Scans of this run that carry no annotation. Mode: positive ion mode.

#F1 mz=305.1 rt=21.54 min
m/z	I(rel)
305.3	999
287.2	226
212.2	156
269.1	135
249.1	90
273.3	76
259.2	68
241.4	58
233.0	41
245.2	36
247.0	35
220.9	34
215.2	32
213.2	28
261.0	27
271.0	18
104.9	16
226.7	16
108.7	14
235.2	14
203.1	14
139.1	13
200.0	13
264.2	12
187.0	11
179.0	10
137.0	10
175.2	10

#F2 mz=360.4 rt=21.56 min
m/z	I(rel)
240.2	999
118.8	601
242.3	221
164.0	79
268.3	79
342.3	59
117.0	58
135.9	39
115.0	24
166.1	19
316.4	18

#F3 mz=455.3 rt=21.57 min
m/z	I(rel)
437.2	999
419.3	396
401.3	161
261.0	107
391.4	90
315.3	83
373.4	76
299.1	67
383.3	59
345.3	59
409.1	56
281.1	47
295.1	40
317.2	40
313.2	34
297.1	31
335.2	30
291.3	30
325.0	30
279.2	28
386.8	28
283.3	27
395.3	24
339.1	24
251.3	21
221.2	20
289.3	19
349.3	19

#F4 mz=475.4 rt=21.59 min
m/z	I(rel)
457.3	999
351.2	375
431.3	223
475.4	156
458.2	152
417.2	105
429.4	84
415.3	80
359.0	80
352.3	78
147.0	70
333.3	69
387.0	67
390.5	61
231.4	55
260.9	53
357.1	50
407.1	49
387.6	47
291.2	45
167.1	43
402.1	40
377.1	39
416.1	37
432.3	34
207.1	32
440.6	28
433.5	28

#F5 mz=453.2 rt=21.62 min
m/z	I(rel)
281.2	999
299.2	770
435.3	320
417.3	176
263.1	165
175.1	81
307.1	52
285.3	49
409.2	47
407.3	47
399.2	43
235.1	39
389.3	38
253.1	37
197.1	34
329.1	33
287.3	27
325.3	26
371.3	25
283.1	21
279.3	21
301.2	20
351.3	17
293.2	17
237.0	16
185.1	15
289.2	14
265.3	14

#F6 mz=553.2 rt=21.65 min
m/z	I(rel)
535.2	999
419.3	664
437.3	604
401.3	408
517.3	253
455.3	212
261.2	125
391.3	125
383.4	124
473.3	121
397.2	106
447.2	96
507.3	94
299.2	88
409.3	85
465.2	83
373.2	79
295.2	66
291.2	55
279.3	54
317.3	52
375.4	52
393.2	48
307.2	45
363.4	44
345.3	42
211.3	39
463.3	39

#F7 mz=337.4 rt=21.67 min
m/z	I(rel)
319.2	999
279.1	470
127.1	410
277.1	401
275.2	278
337.4	168
223.2	145
293.4	140
193.0	118
291.0	100
179.0	92
207.2	85
295.4	82
169.0	78
209.1	74
261.1	69
150.8	60
236.9	56
307.4	55
128.9	54
281.2	49
155.4	49
221.1	46
186.0	46
292.2	45
301.3	42
128.0	31
280.4	30

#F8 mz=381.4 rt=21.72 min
m/z	I(rel)
171.0	999
363.4	459
321.2	240
173.1	106
319.4	90
345.3	66
372.5	58
126.8	57
261.2	56
323.2	52
279.3	50
293.2	50
277.2	46
335.2	44
265.0	29
358.1	27
209.0	25
365.4	23
178.9	22
340.2	22
364.5	21
307.1	21
351.4	21
171.9	20
283.2	19
128.9	19
203.3	18
347.5	17

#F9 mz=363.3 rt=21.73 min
m/z	I(rel)
363.3	999
305.1	410
255.1	400
242.3	356
241.2	296
120.0	220
345.1	212
225.9	113
119.0	107
240.3	106
215.0	93
275.1	89
261.4	77
321.2	76
213.2	75
243.2	73
303.2	69
120.9	67
117.9	65
289.3	60
226.7	51
347.3	49
354.5	45
263.1	44
319.2	42
249.4	41
320.2	38
290.2	36

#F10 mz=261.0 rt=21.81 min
m/z	I(rel)
261.1	999
243.1	591
202.9	172
149.0	93
131.1	91
233.2	74
201.1	70
149.9	66
175.2	61
199.0	59
204.0	54
160.9	50
145.1	48
200.3	32
246.0	31
242.1	31
177.1	30
135.1	27
216.9	26
153.0	26
191.3	23
108.8	22
189.1	22
182.9	22
113.0	20
106.7	18
147.3	18
139.1	17

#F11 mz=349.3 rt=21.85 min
m/z	I(rel)
349.3	999
331.2	235
291.2	156
289.1	61
281.0	30
282.2	30
303.5	30
305.3	29
237.2	23
264.2	21
207.0	20
307.3	19
294.5	18
243.1	17
311.2	15
251.1	14
275.4	14
322.7	13
287.2	13
133.1	13
137.1	13
276.2	11
313.2	11
308.3	9
233.2	9
319.2	7
261.0	7
240.0	7

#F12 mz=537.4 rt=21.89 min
m/z	I(rel)
375.4	999
537.5	919
421.1	764
519.2	365
419.0	322
259.3	277
477.3	239
409.4	227
491.2	216
481.4	186
520.0	163
501.5	158
293.2	115
322.8	115
321.2	110
337.3	109
417.5	109
376.3	107
303.2	103
305.1	99
184.8	96
349.4	94
493.5	92
534.8	84
279.0	78
336.7	68
281.3	67
291.1	67

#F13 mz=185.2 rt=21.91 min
m/z	I(rel)
139.0	999
120.9	427
148.9	240
167.0	210
157.0	164
130.9	69
107.0	68
81.0	49
110.9	30
96.8	27
94.9	21
141.0	18
142.9	18
111.9	16
67.0	15
185.0	15
119.0	12
68.8	12
82.9	12
128.9	12

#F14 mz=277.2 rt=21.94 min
m/z	I(rel)
235.2	999
135.0	258
149.0	257
259.1	236
121.0	158
221.1	136
162.9	130
241.2	104
195.1	82
147.1	80
161.1	78
203.1	66
217.1	64
175.1	58
184.9	55
199.2	54
207.1	53
159.2	52
177.0	50
173.2	46
106.9	42
219.1	40
179.1	40
181.1	39
145.1	38
189.0	38
95.0	37
209.1	33

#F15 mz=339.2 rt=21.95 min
m/z	I(rel)
321.1	999
283.1	612
281.2	176
265.1	175
217.0	94
303.3	81
297.4	73
269.1	63
205.5	62
279.3	59
305.4	57
162.9	52
223.2	52
277.3	52
251.2	51
292.8	49
211.9	33
271.0	30
190.9	30
203.1	30
295.1	30
339.4	29
125.0	29
285.4	29
280.4	26
172.9	23
239.3	23
228.1	21

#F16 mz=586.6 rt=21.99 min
m/z	I(rel)
568.3	999
586.6	831
498.3	768
569.4	677
310.0	645
460.4	639
469.4	619
550.4	585
527.7	542
385.7	444
567.3	422
398.2	339
467.0	273
427.6	269
402.1	244
312.9	236
529.5	220
299.3	216
297.1	209
380.8	188
412.3	183
493.4	177
579.0	164
565.0	163
545.6	162
459.3	150
394.9	148
372.4	147

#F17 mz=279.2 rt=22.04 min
m/z	I(rel)
219.2	999
223.1	449
279.2	106
264.2	95
163.0	91
149.0	68
200.9	51
191.0	45
261.1	41
115.0	35
221.1	32
176.9	26
236.7	21
120.9	19
205.1	18
243.3	17
187.1	17
131.0	14
220.3	14
195.2	13
135.1	13
145.1	12

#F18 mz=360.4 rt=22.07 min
m/z	I(rel)
240.2	999
118.9	559
242.3	284
268.3	71
116.9	51
360.3	14
136.0	14
114.9	13

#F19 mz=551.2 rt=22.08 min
m/z	I(rel)
397.0	999
435.3	906
417.3	642
532.8	639
453.3	439
433.1	324
273.2	302
300.2	297
263.2	297
551.4	279
471.5	270
375.2	269
448.6	247
493.4	239
533.4	234
389.1	183
238.0	182
477.5	170
505.2	154
278.1	151
517.1	150
446.9	145
299.5	138
399.4	136
255.2	133
379.1	129
365.4	129
197.2	125

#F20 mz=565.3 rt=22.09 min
m/z	I(rel)
565.5	999
507.5	307
505.3	256
449.3	221
421.9	121
372.7	107
309.2	94
548.5	90
497.4	85
519.0	81
529.4	80
520.9	79
177.1	78
534.4	78
423.4	77
281.2	76
547.7	76
537.3	70
547.0	69
438.7	69
479.1	58
361.3	58
477.8	55
317.1	53
305.3	51
327.0	50
393.4	50
493.5	50

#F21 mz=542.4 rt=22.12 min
m/z	I(rel)
472.3	999
524.3	809
221.1	677
283.2	494
525.3	452
297.2	413
499.3	354
340.3	353
308.0	298
481.3	288
177.0	281
415.7	276
306.2	258
503.4	255
501.2	250
243.0	243
417.1	242
484.5	240
199.0	236
430.4	189
416.3	186
510.8	176
342.4	148
542.4	141
326.4	110
269.1	106
412.5	104
286.9	103

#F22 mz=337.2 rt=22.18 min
m/z	I(rel)
319.3	999
279.2	702
277.3	261
249.1	260
218.7	231
276.2	227
301.3	198
126.9	184
129.0	153
291.0	145
208.9	115
337.3	106
255.2	92
253.2	85
235.3	84
266.3	80
150.9	73
295.3	72
293.3	67
221.1	67
225.3	62
251.2	53
275.3	53
163.1	52
320.3	50
268.2	48
121.9	47
184.0	41

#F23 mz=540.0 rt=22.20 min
m/z	I(rel)
531.3	999
461.3	218
302.3	146
210.1	140
254.1	133
298.1	107
340.4	77
345.9	72
487.5	69
324.2	65
276.1	64
254.8	51
280.2	48
232.2	47
521.2	45
368.3	42
236.0	35
479.3	34
509.3	33
289.0	33
333.3	29
188.0	29
362.6	26
525.4	26
283.2	23
273.1	23
346.8	22
419.4	22

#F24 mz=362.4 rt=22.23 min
m/z	I(rel)
270.3	999
269.3	800
268.3	173
241.4	46
242.3	22
119.0	17
344.3	15
243.3	15
119.9	11

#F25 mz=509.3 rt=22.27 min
m/z	I(rel)
439.3	999
232.1	713
254.0	620
491.4	560
276.2	442
324.2	409
210.1	328
188.1	301
280.1	297
357.5	295
289.2	216
377.5	198
435.4	197
375.3	193
481.3	193
302.2	185
258.1	179
490.3	143
465.8	140
291.4	139
229.1	135
333.4	135
390.3	133
449.6	129
177.2	129
272.9	125
320.2	125
479.3	123

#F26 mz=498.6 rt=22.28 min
m/z	I(rel)
428.2	999
243.1	878
221.1	863
431.0	503
486.3	439
199.1	407
265.1	388
177.0	317
309.1	287
353.2	285
481.2	260
264.4	234
455.3	231
461.8	227
445.0	209
441.3	205
155.1	203
453.5	202
273.2	193
489.4	186
438.5	184
458.5	183
480.2	180
355.2	148
372.9	140
452.0	140
430.1	138
429.0	136

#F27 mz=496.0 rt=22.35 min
m/z	I(rel)
487.3	999
417.2	169
487.9	132
302.2	84
254.2	66
477.2	55
346.2	45
459.4	43
210.0	41
417.8	32
273.1	29
478.5	29
465.5	26
324.8	26
280.2	25
324.0	24
373.3	23
425.3	22
298.2	21
449.0	20
232.3	19
495.7	19
188.0	18
275.9	17
320.1	15
443.4	15
229.2	15
184.0	14

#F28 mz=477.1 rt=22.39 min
m/z	I(rel)
459.4	999
406.5	727
419.3	595
361.2	506
221.2	423
265.2	374
433.4	370
458.4	361
477.4	319
243.1	285
415.4	263
441.1	243
405.4	236
408.9	227
264.5	190
199.2	164
359.1	163
287.4	152
309.1	151
232.9	135
176.9	134
384.3	116
449.4	90
273.0	76
285.5	73
373.8	71
341.1	70
417.2	68

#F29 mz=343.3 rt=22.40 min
m/z	I(rel)
343.4	999
325.3	712
216.9	239
307.3	160
287.1	139
205.0	114
255.2	90
285.3	86
275.0	82
271.1	72
240.2	71
160.9	71
282.3	68
301.3	61
159.9	61
305.2	61
270.2	51
146.7	49
239.2	46
226.9	46
321.1	41
207.0	38
259.0	37
297.3	36
282.9	35
109.0	31
314.7	29
281.3	28

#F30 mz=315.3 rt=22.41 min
m/z	I(rel)
315.1	999
297.1	933
256.9	407
185.1	373
196.9	210
302.5	181
202.7	147
279.2	130
225.1	113
306.3	111
133.2	105
198.9	100
242.2	92
269.2	83
173.0	82
187.0	81
212.9	69
245.0	61
145.2	59
255.1	54
142.8	53
113.2	49
216.2	46
277.2	45
167.0	40
189.0	36
246.2	36
227.3	34

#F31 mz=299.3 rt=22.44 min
m/z	I(rel)
281.1	999
299.3	560
271.2	553
132.0	446
253.1	257
211.2	224
238.8	165
263.2	155
243.2	140
255.1	135
199.2	101
159.2	94
189.2	89
235.3	78
283.0	76
258.0	75
240.9	72
98.9	67
230.0	66
227.2	62
174.9	55
203.2	41
129.2	40
225.0	39
183.5	35
160.7	29
194.1	28
173.0	26

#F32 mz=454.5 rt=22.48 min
m/z	I(rel)
384.1	999
243.1	770
221.0	745
396.4	711
339.2	690
331.1	590
340.3	423
199.2	362
387.1	358
397.3	290
337.3	276
436.4	273
385.5	250
371.3	229
322.5	225
388.2	217
264.2	182
386.4	171
323.3	167
177.0	160
432.4	160
280.2	160
287.1	154
395.2	153
208.2	145
439.5	138
394.4	122
361.1	116

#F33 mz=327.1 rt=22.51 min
m/z	I(rel)
309.2	999
239.2	329
215.1	302
327.4	270
291.4	224
269.2	142
299.4	133
208.9	117
285.9	115
265.1	115
175.1	107
211.0	106
186.0	95
183.2	87
187.1	86
289.0	82
177.1	80
283.0	79
281.3	71
251.0	62
271.4	60
133.1	57
171.1	57
231.3	56
201.1	52
266.6	52
213.2	51
131.9	49

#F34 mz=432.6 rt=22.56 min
m/z	I(rel)
362.2	999
414.1	895
415.3	620
229.1	438
344.1	396
373.4	378
374.2	351
199.1	332
311.4	326
372.4	322
397.0	275
419.3	237
375.3	228
314.9	225
391.4	214
317.4	212
244.1	210
402.5	183
388.4	161
335.2	140
334.5	138
322.7	134
275.4	127
285.1	125
210.9	112
140.8	98
401.1	86
342.1	83

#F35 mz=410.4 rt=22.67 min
m/z	I(rel)
340.2	999
199.1	834
375.4	770
221.2	599
392.4	545
342.9	530
354.2	504
196.2	445
253.1	438
238.1	431
295.4	390
323.2	365
215.2	348
285.2	345
217.2	328
334.1	323
393.0	320
352.5	286
290.1	268
197.2	258
315.4	258
271.3	254
178.1	248
180.9	226
307.2	225
388.8	210
353.3	210
327.4	195

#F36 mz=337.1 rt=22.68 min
m/z	I(rel)
319.3	999
249.2	640
278.9	580
337.3	306
291.3	275
235.1	206
277.1	205
301.3	203
293.2	174
193.0	164
127.1	144
135.1	140
221.1	117
233.1	109
231.3	95
206.9	86
265.2	81
172.7	74
201.1	73
164.9	71
239.0	69
303.3	62
295.7	58
129.0	56
217.0	54
253.1	48
122.9	47
243.0	45

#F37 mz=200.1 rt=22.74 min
m/z	I(rel)
87.9	999
102.0	785
200.2	413
116.0	345
130.0	127
70.9	101
73.9	99
158.1	60
144.0	53
182.1	43
107.0	40
100.0	35
94.9	35
68.9	28
125.1	28
96.9	26
85.9	24
108.9	24
84.9	23
83.0	19
113.9	18
121.0	16
163.0	15
71.9	15
142.2	13
155.9	13
139.0	13
80.9	12

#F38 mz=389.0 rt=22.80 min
m/z	I(rel)
371.2	999
268.4	831
329.2	490
370.3	405
331.1	370
353.3	322
389.3	294
118.9	258
296.5	255
343.2	170
379.3	167
251.1	160
291.0	155
372.0	150
253.0	146
267.3	144
361.3	133
289.5	128
262.2	107
352.4	105
318.4	104
317.4	104
313.2	102
228.1	100
245.0	98
269.2	97
261.2	88
249.1	84

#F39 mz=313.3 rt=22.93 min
m/z	I(rel)
295.2	999
313.1	920
277.1	274
159.1	207
241.1	201
257.4	200
225.0	177
263.1	155
268.1	155
253.0	125
97.0	124
149.0	108
255.1	106
211.1	103
213.1	97
233.4	76
196.7	76
267.1	74
244.9	70
281.3	57
275.1	55
167.0	48
195.1	45
173.1	44
109.0	43
270.1	42
185.1	41
192.8	38

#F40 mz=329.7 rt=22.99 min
m/z	I(rel)
311.1	999
227.1	284
271.1	243
275.3	186
255.1	185
270.2	158
253.1	154
283.2	154
232.1	146
291.4	105
254.0	99
241.1	96
269.2	86
173.0	79
171.1	73
235.3	71
312.2	68
273.8	65
238.9	60
285.2	54
293.4	54
187.2	51
272.0	48
223.0	42
164.8	42
298.3	40
229.3	40
232.8	39

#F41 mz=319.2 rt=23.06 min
m/z	I(rel)
261.0	999
289.7	432
301.1	364
259.0	358
319.3	351
275.0	204
263.1	199
273.4	195
283.3	193
277.4	183
243.1	168
207.1	135
281.0	125
257.3	116
190.9	111
217.1	102
150.6	91
250.8	78
216.1	71
287.1	62
159.7	61
200.9	58
210.0	47
255.2	46
211.9	44
127.0	32
121.0	31
291.1	31

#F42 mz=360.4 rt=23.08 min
m/z	I(rel)
268.3	999
240.2	478
118.9	261
242.3	90
116.9	31
342.3	27
360.3	23
304.3	22
252.3	17

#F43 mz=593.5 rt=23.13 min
m/z	I(rel)
593.5	999
535.4	733
409.6	699
575.4	651
547.0	453
457.8	444
524.8	431
557.1	410
391.1	356
363.3	352
525.5	339
257.1	311
293.3	307
532.9	261
310.8	256
393.3	256
537.4	240
405.4	235
477.0	225
455.2	217
577.4	193
533.5	185
489.1	183
403.0	179
529.4	177
434.6	173
333.6	170
340.9	166

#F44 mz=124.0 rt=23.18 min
m/z	I(rel)
124.0	999
82.9	726
105.8	257
81.9	109
80.9	21
95.0	20
107.1	14

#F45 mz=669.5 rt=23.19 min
m/z	I(rel)
669.4	999
419.3	136
557.4	102
597.5	90
435.3	60
331.3	47
391.2	43
243.3	36
623.2	35
271.1	34
420.3	32
315.2	31
436.5	30
287.1	29
598.5	29
463.3	21
347.3	20
375.3	20
558.3	19
303.3	16
633.9	13
611.5	10
464.4	9
301.2	9
359.4	8
213.0	8
585.6	7
227.1	7

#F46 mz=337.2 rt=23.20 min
m/z	I(rel)
279.2	999
319.3	740
249.2	500
277.2	480
293.2	413
291.3	395
219.0	356
239.2	314
295.8	300
189.0	296
221.2	279
126.9	214
265.3	205
281.3	197
316.4	189
207.2	183
124.9	179
235.2	167
223.0	163
209.1	144
195.0	126
289.5	117
276.2	116
129.1	107
263.4	105
283.4	105
250.5	97
179.6	95

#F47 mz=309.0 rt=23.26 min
m/z	I(rel)
221.1	999
253.1	983
277.0	450
291.2	117
263.2	86
268.0	80
161.0	69
114.8	63
249.2	51
259.3	46
193.0	43
251.2	38
202.9	36
199.1	33
175.1	31
231.0	26
209.1	25
281.1	25
239.2	23
267.2	23
309.1	20
235.2	15
163.0	11
197.1	10

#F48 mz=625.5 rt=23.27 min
m/z	I(rel)
625.5	999
375.2	110
513.4	103
553.5	88
287.2	67
419.4	44
391.4	42
347.2	24
271.1	23
514.4	21
579.2	20
488.9	19
373.3	19
315.4	18
303.1	15
554.5	15
243.0	15
227.0	11
199.1	11
381.3	11
556.6	11
376.2	11
580.4	10
259.2	10
213.0	10
521.3	10
215.2	9
257.2	9

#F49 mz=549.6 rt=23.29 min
m/z	I(rel)
531.4	999
412.9	765
549.8	671
503.3	472
513.4	343
317.1	326
491.5	306
421.0	293
431.1	290
423.9	288
459.7	262
405.2	230
285.5	230
492.4	218
422.9	209
433.2	206
540.4	198
450.4	184
505.4	176
525.2	167
375.4	165
311.5	161
532.5	160
470.2	157
476.4	154
483.4	154
419.4	139
521.2	117

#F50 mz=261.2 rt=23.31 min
m/z	I(rel)
261.1	999
243.1	183
206.2	81
202.1	57
203.2	52
220.2	51
233.0	51
247.0	49
134.8	47
149.2	44
237.8	35
216.9	33
200.2	28
201.1	26
219.1	26
204.7	20
225.4	19
123.1	18
136.0	16
186.8	13
173.2	12
125.0	12
136.9	11
177.2	10
232.1	10
198.8	9
133.1	8
134.2	8

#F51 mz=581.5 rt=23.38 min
m/z	I(rel)
581.4	999
469.4	173
331.2	117
509.4	73
243.0	62
347.3	40
271.1	37
563.2	36
470.4	35
510.3	29
287.2	27
199.1	26
375.3	23
183.0	21
315.2	20
259.1	18
332.1	17
215.0	16
465.4	15
257.1	13
523.5	12
512.9	12
227.2	11
363.3	11
449.0	10
303.2	10
407.5	10
553.6	10

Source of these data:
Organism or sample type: Withania somnifera
MS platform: LTQ
Preparation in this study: Botanical extracts fractionated by chromatography, selected by DPPH antioxidant assay; LC-MS/MS on an LTQ instrument.
Sample: material: aerial parts; method: LTQ LC-MS/MS
Data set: Incorporating LC-MS/MS Analysis and the Dereplication of Natural Product Samples into an Upper-Division Undergraduate Laboratory Course
Accession: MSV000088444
